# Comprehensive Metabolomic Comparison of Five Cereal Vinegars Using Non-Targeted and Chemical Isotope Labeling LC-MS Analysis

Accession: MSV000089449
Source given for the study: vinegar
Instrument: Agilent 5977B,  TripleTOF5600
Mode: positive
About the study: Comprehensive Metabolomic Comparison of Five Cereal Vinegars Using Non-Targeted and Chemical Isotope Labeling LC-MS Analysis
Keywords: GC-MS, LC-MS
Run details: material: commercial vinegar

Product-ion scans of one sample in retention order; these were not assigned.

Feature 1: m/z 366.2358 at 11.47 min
[120.0787, 123]
[154.0798, 167]
[253.1496, 1000]

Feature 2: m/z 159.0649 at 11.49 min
[55.9344, 442]
[71.9295, 214]
[72.9372, 1000]
[96.9580, 44]

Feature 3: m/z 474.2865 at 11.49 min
[86.0967, 901]
[129.1051, 125]
[141.1011, 480]
[156.0739, 252]
[156.0831, 367]
[169.1003, 191]
[185.1629, 1000]
[213.1572, 801]
[226.1019, 166]
[226.1174, 497]
[227.1026, 166]
[227.1184, 111]
[284.1879, 310]
[284.1966, 279]
[297.1941, 348]
[396.2352, 402]
[397.2842, 366]
[454.2508, 235]

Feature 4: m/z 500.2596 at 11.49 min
[86.0964, 620]
[132.1033, 464]
[185.1592, 261]
[192.0659, 1000]
[197.1229, 568]
[209.1266, 246]
[213.1600, 419]
[220.0555, 395]
[255.1697, 561]
[275.1274, 282]
[323.1951, 230]
[333.1491, 427]
[356.2044, 362]
[356.2204, 281]
[366.1925, 305]
[366.2118, 448]
[464.2456, 458]
[482.2532, 234]

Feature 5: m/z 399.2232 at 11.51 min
[70.0685, 306]
[86.0981, 499]
[86.1126, 97]
[116.0725, 75]
[143.1166, 62]
[155.0816, 87]
[189.1283, 383]
[211.0862, 202]
[229.1519, 1000]

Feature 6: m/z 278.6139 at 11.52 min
[65.0413, 41]
[84.9671, 45]
[93.0356, 42]
[121.0243, 74]
[149.0229, 1000]
[201.0456, 219]

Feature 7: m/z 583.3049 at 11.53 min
[70.0660, 74]
[116.0693, 127]
[136.0784, 241]
[169.1037, 192]
[186.1211, 824]
[214.1213, 195]
[257.1757, 47]
[279.1338, 247]
[377.1861, 344]
[476.7482, 1000]
[544.2574, 138]
[583.2965, 428]

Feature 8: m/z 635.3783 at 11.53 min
[130.0559, 121]
[147.0758, 129]
[235.1437, 653]
[245.0929, 1000]
[260.1536, 172]
[263.1342, 518]

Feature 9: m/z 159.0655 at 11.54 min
[55.9374, 476]
[57.9407, 64]
[71.9306, 362]
[72.9391, 1000]
[89.9412, 45]
[96.9672, 83]

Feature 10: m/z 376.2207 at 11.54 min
[70.0642, 10]
[84.9587, 17]
[86.0965, 6]
[86.1021, 17]
[116.0808, 20]
[213.1250, 36]
[233.1698, 28]
[251.1341, 120]
[263.1410, 40]
[349.0851, 51]
[376.2191, 1000]

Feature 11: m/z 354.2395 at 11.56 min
[69.0732, 57]
[70.0671, 611]
[86.0971, 145]
[98.0627, 82]
[144.0995, 504]
[183.1506, 384]
[211.1436, 432]
[241.1545, 1000]

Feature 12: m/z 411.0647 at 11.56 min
[86.0943, 66]
[107.0501, 98]
[143.8615, 114]
[253.0386, 76]
[259.0135, 191]
[272.9907, 79]
[273.0058, 118]
[365.0561, 1000]
